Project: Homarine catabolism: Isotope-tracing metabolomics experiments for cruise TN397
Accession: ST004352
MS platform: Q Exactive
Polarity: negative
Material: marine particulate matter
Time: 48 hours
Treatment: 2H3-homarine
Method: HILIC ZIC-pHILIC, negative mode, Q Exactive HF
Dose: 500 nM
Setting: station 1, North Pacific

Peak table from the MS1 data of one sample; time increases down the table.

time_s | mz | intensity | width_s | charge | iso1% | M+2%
411 | 228.0888 | 7.0e4 | 10 | - | - | -
411 | 221.1544 | 4.5e4 | 19 | - | - | -
411 | 149.0541 | 4.3e4 | 9 | - | - | -
412 | 61.0042 | 7.4e4 | 5 | - | - | -
412 | 84.0443 | 4.7e4 | 29 | - | - | -
414 | 117.9276 | 4.1e4 | 10 | - | - | -
415 | 63.9913 | 4.1e4 | 14 | - | - | -
416 | 178.0616 | 5.0e4 | 4 | - | - | -
416 | 206.0464 | 4.7e4 | 5 | - | - | -
417 | 169.0975 | 1.9e5 | 135 | - | - | -
417 | 199.1701 | 5.0e4 | 22 | - | - | -
417 | 179.0569 | 4.7e4 | 8 | - | - | -
418 | 473.2832 | 5.0e4 | 16 | - | - | -
418 | 300.9796 | 4.8e4 | 12 | - | - | -
419 | 88.9869 | 5.2e4 | 22 | - | - | -
419 | 61.0042 | 7.8e4 | 15 | - | - | -
420 | 61.0011 | 3.4e5 | 8 | - | - | -
420 | 130.0864 | 2.4e5 | 11 | - | - | -
420 | 93.0195 | 8.9e4 | 13 | - | - | -
420 | 140.9852 | 7.5e4 | 37 | - | - | -
420 | 173.9569 | 4.8e4 | 11 | - | - | -
421 | 114.9352 | 7.5e4 | 32 | - | - | -
421 | 337.9065 | 4.5e4 | 11 | - | - | -
423 | 228.0697 | 4.9e4 | 34 | - | - | -
423 | 256.0859 | 4.3e4 | 8 | - | - | -
424 | 210.0592 | 1.8e5 | 28 | - | - | -
425 | 141.0185 | 6.9e4 | 7 | - | - | -
426 | 172.0622 | 2.0e5 | 6 | - | - | -
426 | 135.0303 | 1.7e5 | 19 | - | - | -
426 | 129.0182 | 1.2e5 | 5 | - | - | -
426 | 155.0355 | 7.2e4 | 10 | - | - | -
426 | 199.0734 | 7.1e4 | 9 | - | - | -
426 | 228.0887 | 5.4e4 | 12 | - | - | -
426 | 157.0114 | 5.2e4 | 20 | - | - | -
426 | 243.0997 | 4.9e4 | 8 | - | - | -
426 | 178.0615 | 4.3e4 | 17 | - | - | -
427 | 87.0440 | 3.6e5 | 37 | - | - | -
427 | 79.9562 | 8.0e4 | 34 | - | - | -
427 | 96.0192 | 4.7e4 | 26 | - | - | -
427 | 203.0933 | 4.1e4 | 11 | - | - | -
428 | 85.0283 | 2.3e5 | 79 | - | - | -
428 | 126.9862 | 1.4e5 | 5 | - | - | -
429 | 61.0359 | 9.4e4 | 26 | - | - | -
429 | 302.0010 | 4.6e4 | 9 | - | - | -
430 | 176.0572 | 4.1e4 | 8 | - | - | -
430 | 238.1278 | 4.3e4 | 8 | - | - | -
431 | 214.0807 | 1.1e5 | 34 | - | - | -
431 | 112.0142 | 6.6e4 | 35 | - | - | -
431 | 146.0544 | 5.8e4 | 10 | - | - | -
431 | 94.0035 | 5.0e4 | 11 | - | - | -
431 | 151.0617 | 4.5e4 | 5 | - | - | -
431 | 143.0355 | 4.5e4 | 8 | - | - | -
431 | 187.0981 | 4.4e4 | 10 | - | - | -
431 | 227.2016 | 4.2e4 | 10 | - | - | -
431 | 151.0391 | 4.0e4 | 14 | - | - | -
431 | 126.0298 | 3.9e4 | 17 | - | - | -
434 | 61.0174 | 3.3e5 | 17 | - | - | -
434 | 109.0050 | 7.4e4 | 16 | - | - | -
434 | 293.1764 | 7.1e4 | 6 | - | - | -
434 | 194.9055 | 6.8e4 | 80 | - | - | -
434 | 114.9350 | 6.1e4 | 6 | - | - | -
434 | 129.0548 | 5.8e4 | 52 | - | - | -
434 | 191.0568 | 4.4e4 | 14 | - | - | -
435 | 154.0614 | 3.9e4 | 6 | - | - | -
437 | 117.9277 | 4.5e4 | 16 | - | - | -
438 | 139.0157 | 2.2e5 | 21 | - | - | -
438 | 155.0011 | 1.4e5 | 10 | - | - | -
438 | 199.1699 | 4.4e4 | 17 | - | - | -
438 | 109.9409 | 4.2e4 | 16 | - | - | -
439 | 96.9763 | 3.0e5 | 19 | - | - | -
439 | 61.0430 | 5.5e4 | 10 | - | - | -
440 | 114.9352 | 7.8e4 | 27 | - | - | -
440 | 471.9434 | 5.7e4 | 18 | - | - | -
440 | 191.0933 | 5.5e4 | 15 | - | - | -
440 | 211.9118 | 4.4e4 | 16 | - | - | -
441 | 151.0505 | 4.0e4 | 16 | - | - | -
441 | 235.9534 | 8.7e4 | 38 | - | - | -
441 | 61.0265 | 7.0e4 | 6 | - | - | -
442 | 170.9962 | 1.1e5 | 57 | - | - | -
442 | 173.9568 | 6.1e4 | 37 | - | - | -
444 | 76.9868 | 2.9e5 | 9 | - | - | -
444 | 122.0349 | 2.4e5 | 11 | - | - | -
444 | 256.0858 | 4.7e4 | 17 | - | - | -
444 | 84.0443 | 4.5e4 | 9 | - | - | -
445 | 222.9700 | 4.3e4 | 7 | - | - | -
445 | 141.0185 | 4.3e4 | 13 | - | - | -
447 | 159.0291 | 4.3e5 | 11 | - | - | -
447 | 129.0183 | 7.1e4 | 11 | - | - | -
447 | 248.7658 | 5.5e4 | 5 | - | - | -
448 | 115.0390 | 1.2e5 | 15 | - | - | -
448 | 77.9684 | 5.5e4 | 25 | - | - | -
448 | 116.9335 | 4.0e4 | 4 | - | - | -
450 | 61.0270 | 9.9e4 | 17 | - | - | -
450 | 174.9542 | 4.8e4 | 14 | - | - | -
450 | 126.9861 | 4.3e4 | 9 | - | - | -
451 | 162.0413 | 2.5e5 | 22 | - | - | -
451 | 213.0736 | 9.7e4 | 14 | - | - | -
452 | 61.0018 | 1.9e5 | 7 | - | - | -
452 | 61.0359 | 1.1e5 | 14 | - | - | -
452 | 206.0463 | 4.8e4 | 18 | - | - | -
452 | 160.0620 | 4.8e5 | 4 | - | - | -
452 | 97.0396 | 4.8e5 | 16 | - | - | -
452 | 108.0192 | 4.7e5 | 4 | - | - | -
452 | 149.0460 | 4.5e5 | 4 | - | - | -
452 | 172.0622 | 4.2e5 | 4 | - | - | -
452 | 162.0665 | 4.1e5 | 4 | - | - | -
452 | 186.0779 | 4.0e5 | 4 | - | - | -
452 | 177.0776 | 3.9e5 | 4 | - | - | -
452 | 189.0776 | 3.9e5 | 4 | - | - | -
452 | 225.0892 | 3.6e5 | 7 | - | - | -
452 | 146.0715 | 3.6e5 | 4 | - | - | -
452 | 84.0192 | 3.6e5 | 4 | - | - | -
452 | 202.0730 | 3.6e5 | 4 | - | - | -
452 | 200.0938 | 3.6e5 | 4 | - | - | -
452 | 173.0826 | 3.4e5 | 5 | - | - | -
452 | 161.0460 | 3.3e5 | 4 | - | - | -
452 | 96.0556 | 3.3e5 | 15 | - | - | -
452 | 184.0623 | 3.1e5 | 4 | - | - | -
452 | 174.0778 | 3.0e5 | 4 | - | - | -
452 | 112.0399 | 2.8e5 | 5 | - | - | -
452 | 144.0558 | 2.7e5 | 8 | - | - | -
452 | 94.0399 | 2.6e5 | 5 | - | - | -
452 | 216.0889 | 2.6e5 | 3 | - | - | -
452 | 151.0617 | 2.5e5 | 4 | - | - | -
452 | 125.0346 | 2.5e5 | 4 | - | - | -
452 | 116.0243 | 2.4e5 | 16 | - | - | -
452 | 187.0620 | 2.3e5 | 4 | - | - | -
452 | 119.0240 | 2.3e5 | 5 | - | - | -
452 | 152.0458 | 2.2e5 | 5 | - | - | -
452 | 190.0729 | 2.2e5 | 4 | - | - | -
452 | 173.0461 | 2.1e5 | 4 | - | - | -
452 | 133.0398 | 2.1e5 | 4 | - | - | -
452 | 135.0554 | 2.1e5 | 5 | - | - | -
452 | 164.0457 | 2.0e5 | 4 | - | - | -
452 | 113.0346 | 2.0e5 | 7 | - | - | -
452 | 191.0933 | 2.0e5 | 5 | - | - | -
452 | 98.0348 | 2.0e5 | 4 | - | - | -
452 | 161.0825 | 1.9e5 | 6 | - | - | -
452 | 104.0243 | 1.9e5 | 6 | - | - | -
452 | 94.0035 | 1.9e5 | 5 | - | - | -
452 | 160.0509 | 1.9e5 | 4 | - | - | -
452 | 137.0347 | 1.9e5 | 7 | - | - | -
452 | 201.0778 | 1.8e5 | 5 | - | - | -
452 | 117.0196 | 1.8e5 | 5 | - | - | -
452 | 112.0506 | 1.8e5 | 5 | - | - | -
452 | 140.0456 | 1.8e5 | 4 | - | - | -
452 | 158.0464 | 1.7e5 | 5 | - | - | -
452 | 137.0459 | 1.7e5 | 4 | - | - | -
452 | 139.0504 | 1.7e5 | 4 | - | - | -
452 | 188.0933 | 1.7e5 | 4 | - | - | -
452 | 149.0826 | 1.6e5 | 5 | - | - | -
452 | 148.0620 | 1.6e5 | 7 | - | - | -
452 | 165.0774 | 1.6e5 | 4 | - | - | -
452 | 174.0665 | 1.5e5 | 7 | - | - | -
452 | 193.0726 | 1.5e5 | 6 | - | - | -
452 | 164.0822 | 1.4e5 | 9 | - | - | -
452 | 96.0080 | 1.4e5 | 5 | - | - | -
452 | 154.0613 | 1.4e5 | 5 | - | - | -
452 | 127.0502 | 1.4e5 | 7 | - | - | -
452 | 80.0242 | 1.3e5 | 10 | - | - | -
452 | 211.0736 | 1.3e5 | 5 | - | - | -
452 | 199.0734 | 1.3e5 | 8 | - | - | -
452 | 72.9919 | 1.3e5 | 7 | - | - | -
452 | 110.0237 | 1.3e5 | 5 | - | - | -
452 | 115.0502 | 1.2e5 | 7 | - | - | -
452 | 123.0189 | 1.2e5 | 6 | - | - | -
452 | 99.0553 | 1.2e5 | 5 | - | - | -
452 | 138.0300 | 1.2e5 | 19 | - | - | -
452 | 146.0457 | 1.2e5 | 6 | - | - | -
452 | 210.0783 | 1.2e5 | 15 | - | - | -
452 | 188.0573 | 1.2e5 | 7 | - | - | -
452 | 203.0934 | 1.1e5 | 14 | - | - | -
452 | 150.0300 | 1.1e5 | 15 | - | - | -
452 | 122.0713 | 1.1e5 | 6 | - | - | -
452 | 240.1003 | 1.0e5 | 7 | - | - | -
452 | 98.9548 | 9.8e4 | 6 | - | - | -
452 | 239.1058 | 8.4e4 | 19 | - | - | -
452 | 101.0345 | 8.1e4 | 26 | - | - | -
452 | 189.0889 | 7.7e4 | 14 | - | - | -
452 | 61.0368 | 7.6e4 | 9 | - | - | -
452 | 116.0343 | 6.9e4 | 7 | - | - | -
452 | 119.0346 | 6.9e4 | 27 | - | - | -
452 | 242.1045 | 6.7e4 | 11 | - | - | -
452 | 112.0141 | 6.4e4 | 14 | - | - | -
452 | 114.0549 | 5.5e4 | 6 | - | - | -
454 | 61.0047 | 1.2e5 | 9 | - | - | -
454 | 109.9409 | 5.0e4 | 8 | - | - | -
454 | 226.9048 | 4.2e4 | 5 | - | - | -
455 | 171.1384 | 5.4e4 | 17 | - | - | -
457 | 88.9869 | 5.1e4 | 38 | - | - | -
458 | 61.0024 | 2.1e5 | 6 | - | - | -
460 | 172.9573 | 4.6e5 | 61 | - | - | -
460 | 96.9763 | 3.8e5 | 31 | - | - | -
460 | 214.0806 | 1.1e5 | 16 | - | - | -
460 | 95.9750 | 8.5e4 | 91 | - | - | -
460 | 80.0106 | 5.3e4 | 16 | - | - | -
461 | 135.0667 | 4.1e5 | 5 | - | - | -
461 | 179.0568 | 1.8e5 | 7 | - | - | -
461 | 92.0324 | 1.1e5 | 16 | - | - | -
461 | 193.0727 | 8.6e4 | 5 | - | - | -
461 | 176.0823 | 7.4e4 | 8 | - | - | -
461 | 169.0512 | 6.3e4 | 29 | - | - | -
461 | 182.0465 | 6.3e4 | 6 | - | - | -
461 | 93.0447 | 6.2e4 | 8 | - | - | -
461 | 158.0351 | 5.9e4 | 6 | - | - | -
463 | 80.9157 | 4.9e5 | 4 | - | - | -
463 | 216.0889 | 1.5e5 | 5 | - | - | -
463 | 185.0826 | 1.3e5 | 6 | - | - | -
463 | 133.0591 | 1.2e5 | 6 | - | - | -
463 | 158.0715 | 8.5e4 | 20 | - | - | -
463 | 196.0624 | 8.1e4 | 15 | - | - | -
463 | 230.1047 | 8.0e4 | 7 | - | - | -
463 | 147.0302 | 7.4e4 | 9 | - | - | -
463 | 200.0573 | 5.6e4 | 10 | - | - | -
463 | 143.0354 | 5.6e4 | 8 | - | - | -
463 | 215.0935 | 3.9e4 | 9 | - | - | -
465 | 154.9466 | 1.3e5 | 57 | - | - | -
466 | 82.9598 | 9.9e4 | 9 | - | - | -
466 | 212.1322 | 4.5e4 | 10 | - | - | -
467 | 210.0591 | 1.6e5 | 26 | - | - | -
468 | 117.0910 | 5.5e4 | 38 | - | - | -
470 | 93.0334 | 3.2e5 | 306 | - | - | -
470 | 68.0242 | 9.8e4 | 9 | - | - | -
470 | 93.0196 | 6.3e4 | 5 | - | - | -
470 | 330.8622 | 4.5e4 | 6 | - | - | -
471 | 76.9868 | 2.8e5 | 6 | - | - | -
471 | 115.0058 | 5.2e4 | 7 | - | - | -
472 | 211.9120 | 8.0e4 | 4 | - | - | -
472 | 84.0272 | 4.4e4 | 6 | - | - | -
473 | 80.8772 | 5.4e4 | 5 | - | - | -
473 | 110.0237 | 5.1e4 | 7 | - | - | -
475 | 131.0354 | 3.9e5 | 17 | - | - | -
476 | 61.0044 | 1.1e5 | 7 | - | - | -
476 | 114.9352 | 5.9e4 | 15 | - | - | -
476 | 171.1384 | 4.8e4 | 9 | - | - | -
477 | 61.0430 | 6.5e4 | 18 | - | - | -
477 | 115.0291 | 5.5e4 | 7 | - | - | -
478 | 305.6794 | 7.8e4 | 10 | - | - | -
478 | 78.9657 | 5.2e4 | 7 | - | - | -
479 | 87.0440 | 4.4e5 | 94 | - | - | -
479 | 92.0494 | 1.3e5 | 45 | - | - | -
480 | 178.0715 | 3.7e5 | 13 | - | - | -
480 | 116.0706 | 2.8e5 | 12 | - | - | -
480 | 101.0233 | 8.8e4 | 48 | - | - | -
480 | 115.0503 | 6.2e4 | 8 | - | - | -
481 | 102.0549 | 2.2e5 | 88 | - | - | -
481 | 301.8888 | 1.6e5 | 16 | - | - | -
481 | 303.8867 | 1.6e5 | 39 | - | - | -
481 | 277.9223 | 1.4e5 | 11 | - | - | -
481 | 279.9201 | 7.9e4 | 12 | - | - | -
482 | 195.9975 | 1.5e5 | 12 | - | - | -
482 | 152.0457 | 1.0e5 | 17 | - | - | -
482 | 100.0029 | 8.5e4 | 23 | - | - | -
482 | 78.9041 | 7.5e4 | 10 | - | - | -
482 | 84.0273 | 6.3e4 | 6 | - | - | -
483 | 76.9869 | 4.8e5 | 5 | - | - | -
483 | 61.1153 | 3.3e5 | 16 | - | - | -
483 | 175.0619 | 2.2e5 | 10 | - | - | -
483 | 76.0028 | 1.5e5 | 32 | - | - | -
483 | 96.9837 | 1.1e5 | 54 | - | - | -
483 | 275.9243 | 1.1e5 | 9 | - | - | -
483 | 290.0072 | 9.2e4 | 41 | - | - | -
483 | 73.0157 | 8.0e4 | 42 | - | - | -
483 | 180.8415 | 4.1e5 | 40 | - | - | -
483 | 178.8435 | 3.7e5 | 38 | - | - | -
483 | 184.8224 | 1.9e5 | 37 | - | - | -
483 | 197.9955 | 1.7e5 | 12 | - | - | -
484 | 182.8244 | 4.0e5 | 35 | - | - | -
484 | 143.1069 | 1.5e5 | 36 | - | - | -
484 | 158.8443 | 9.5e4 | 27 | - | - | -
484 | 226.9034 | 6.3e4 | 22 | - | - | -
485 | 91.0210 | 2.8e5 | 108 | - | - | -
485 | 160.8423 | 2.6e5 | 21 | - | - | -
485 | 82.9597 | 6.9e4 | 9 | - | - | -
486 | 303.6814 | 1.5e5 | 47 | - | - | -
486 | 61.0359 | 1.2e5 | 23 | - | - | -
486 | 176.9041 | 1.1e5 | 71 | - | - | -
486 | 218.8960 | 1.0e5 | 29 | - | - | -
486 | 154.0865 | 7.8e4 | 10 | - | - | -
486 | 117.0911 | 6.5e4 | 8 | - | - | -
487 | 117.0187 | 6.4e4 | 11 | - | - | -
488 | 253.8837 | 1.1e5 | 43 | - | - | -
488 | 292.0050 | 1.1e5 | 34 | - | - | -
488 | 77.9684 | 7.9e4 | 11 | - | - | -
488 | 124.0099 | 6.3e4 | 19 | - | - | -
489 | 135.0553 | 1.2e5 | 6 | - | - | -
489 | 162.8403 | 1.2e5 | 24 | - | - | -
489 | 80.9021 | 1.0e5 | 19 | - | - | -
489 | 123.0190 | 7.9e4 | 21 | - | - | -
489 | 140.0457 | 5.7e4 | 6 | - | - | -
490 | 180.8264 | 2.3e5 | 36 | - | - | -
490 | 214.0812 | 1.9e5 | 6 | - | - | -
490 | 215.0739 | 1.5e5 | 41 | - | - | -
490 | 61.0271 | 1.2e5 | 40 | - | - | -
490 | 284.2679 | 9.2e4 | 15 | - | - | -
491 | 168.0494 | 1.6e5 | 151 | - | - | -
492 | 267.0738 | 1.5e5 | 13 | - | - | -
492 | 96.9106 | 1.1e5 | 34 | - | - | -
492 | 165.0775 | 6.3e4 | 9 | - | - | -
493 | 94.9127 | 1.2e5 | 32 | - | - | -
493 | 80.9292 | 1.2e5 | 27 | - | - | -
493 | 135.0303 | 9.6e4 | 9 | - | - | -
494 | 61.9982 | 1.4e5 | 15 | - | - | -
494 | 264.7368 | 1.3e5 | 22 | - | - | -
494 | 262.7387 | 1.3e5 | 23 | - | - | -
494 | 80.9023 | 1.2e5 | 12 | - | - | -
494 | 95.9750 | 8.1e4 | 29 | - | - | -
495 | 61.0020 | 3.8e5 | 10 | - | - | -
495 | 78.9049 | 9.3e4 | 16 | - | - | -
496 | 330.8620 | 9.4e4 | 7 | - | - | -
497 | 80.8773 | 2.8e5 | 7 | - | - | -
497 | 78.8807 | 2.2e5 | 7 | - | - | -
497 | 80.9535 | 2.1e5 | 8 | - | - | -
497 | 78.9541 | 1.6e5 | 8 | - | - | -
497 | 177.8689 | 7.8e4 | 17 | - | - | -
497 | 248.7664 | 7.8e4 | 4 | - | - | -
499 | 155.0012 | 2.6e5 | 11 | - | - | -
500 | 301.6834 | 9.5e4 | 46 | - | - | -
502 | 63.9994 | 1.0e5 | 39 | - | - | -
502 | 71.0127 | 8.4e4 | 30 | - | - | -
503 | 115.0754 | 3.0e5 | 95 | - | - | -
503 | 228.0696 | 6.8e4 | 14 | - | - | -
503 | 154.0865 | 5.1e4 | 10 | - | - | -
503 | 183.9510 | 4.5e4 | 8 | - | - | -
504 | 88.0029 | 1.0e5 | 42 | - | - | -
504 | 80.0106 | 6.0e4 | 11 | - | - | -
505 | 72.0079 | 9.1e4 | 47 | - | - | -
505 | 330.8617 | 7.1e4 | 26 | - | - | -
505 | 61.0071 | 6.5e4 | 9 | - | - | -
506 | 76.9869 | 3.5e5 | 10 | - | - | -
506 | 114.0187 | 1.6e5 | 5 | - | - | -
506 | 76.0028 | 1.5e5 | 9 | - | - | -
506 | 137.0347 | 1.4e5 | 21 | - | - | -
506 | 115.0390 | 9.8e4 | 51 | - | - | -
507 | 171.0670 | 4.8e5 | 4 | - | - | -
507 | 97.0396 | 4.7e5 | 5 | - | - | -
507 | 108.0192 | 4.6e5 | 4 | - | - | -
507 | 159.0669 | 4.6e5 | 4 | - | - | -
507 | 147.0668 | 4.3e5 | 5 | - | - | -
507 | 150.0665 | 4.3e5 | 5 | - | - | -
507 | 110.0349 | 4.2e5 | 7 | - | - | -
507 | 175.0619 | 3.8e5 | 4 | - | - | -
507 | 108.0556 | 3.6e5 | 4 | - | - | -
507 | 138.0664 | 3.5e5 | 4 | - | - | -
507 | 134.0714 | 3.5e5 | 4 | - | - | -
507 | 135.0667 | 3.5e5 | 4 | - | - | -
507 | 160.0621 | 3.4e5 | 4 | - | - | -
507 | 186.0780 | 3.2e5 | 4 | - | - | -
507 | 162.0666 | 3.2e5 | 4 | - | - | -
507 | 173.0826 | 3.1e5 | 4 | - | - | -
507 | 93.0083 | 3.1e5 | 7 | - | - | -
507 | 149.0460 | 3.0e5 | 4 | - | - | -
507 | 98.0236 | 2.9e5 | 7 | - | - | -
507 | 67.0289 | 2.5e5 | 5 | - | - | -
507 | 125.0346 | 2.5e5 | 5 | - | - | -
507 | 84.0192 | 2.4e5 | 4 | - | - | -
507 | 202.0731 | 2.1e5 | 11 | - | - | -
507 | 184.0623 | 2.0e5 | 5 | - | - | -
507 | 198.0781 | 2.0e5 | 4 | - | - | -
507 | 94.0036 | 2.0e5 | 4 | - | - | -
507 | 161.0461 | 2.0e5 | 5 | - | - | -
507 | 104.0244 | 1.9e5 | 6 | - | - | -
507 | 94.0287 | 1.9e5 | 5 | - | - | -
507 | 173.0462 | 1.8e5 | 9 | - | - | -
507 | 161.0826 | 1.8e5 | 5 | - | - | -
507 | 135.0554 | 1.8e5 | 5 | - | - | -
507 | 117.0193 | 1.7e5 | 12 | - | - | -
507 | 94.0399 | 1.7e5 | 14 | - | - | -
507 | 146.0351 | 1.7e5 | 7 | - | - | -
507 | 187.0620 | 1.6e5 | 4 | - | - | -
507 | 152.0457 | 1.5e5 | 5 | - | - | -
507 | 127.0503 | 1.5e5 | 5 | - | - | -
507 | 96.0080 | 1.5e5 | 7 | - | - | -
507 | 140.0456 | 1.4e5 | 9 | - | - | -
507 | 72.9919 | 1.4e5 | 9 | - | - | -
507 | 137.0459 | 1.3e5 | 5 | - | - | -
507 | 150.0300 | 1.2e5 | 5 | - | - | -
507 | 201.0777 | 1.2e5 | 5 | - | - | -
507 | 120.0193 | 1.2e5 | 7 | - | - | -
507 | 138.0300 | 1.2e5 | 7 | - | - | -
507 | 165.0775 | 1.1e5 | 6 | - | - | -
507 | 110.0237 | 1.0e5 | 6 | - | - | -
507 | 123.0189 | 1.0e5 | 7 | - | - | -
507 | 101.0345 | 8.1e4 | 35 | - | - | -
507 | 84.0443 | 6.2e4 | 5 | - | - | -
508 | 100.0393 | 1.1e5 | 15 | - | - | -
508 | 114.9352 | 4.7e4 | 16 | - | - | -
509 | 96.9763 | 4.4e5 | 79 | - | - | -
509 | 73.0158 | 9.8e4 | 11 | - | - | -
509 | 332.8598 | 8.9e4 | 31 | - | - | -
510 | 174.9061 | 1.3e5 | 54 | - | - | -
510 | 255.8818 | 1.1e5 | 48 | - | - | -
510 | 138.0187 | 8.0e4 | 24 | - | - | -
510 | 77.9684 | 7.8e4 | 13 | - | - | -
510 | 124.0137 | 4.9e4 | 7 | - | - | -
511 | 256.8790 | 5.4e4 | 6 | - | - | -
511 | 127.0390 | 4.6e4 | 7 | - | - | -
512 | 136.0395 | 7.6e4 | 15 | - | - | -
512 | 165.0186 | 7.5e4 | 32 | - | - | -
512 | 356.8760 | 5.7e4 | 7 | - | - | -
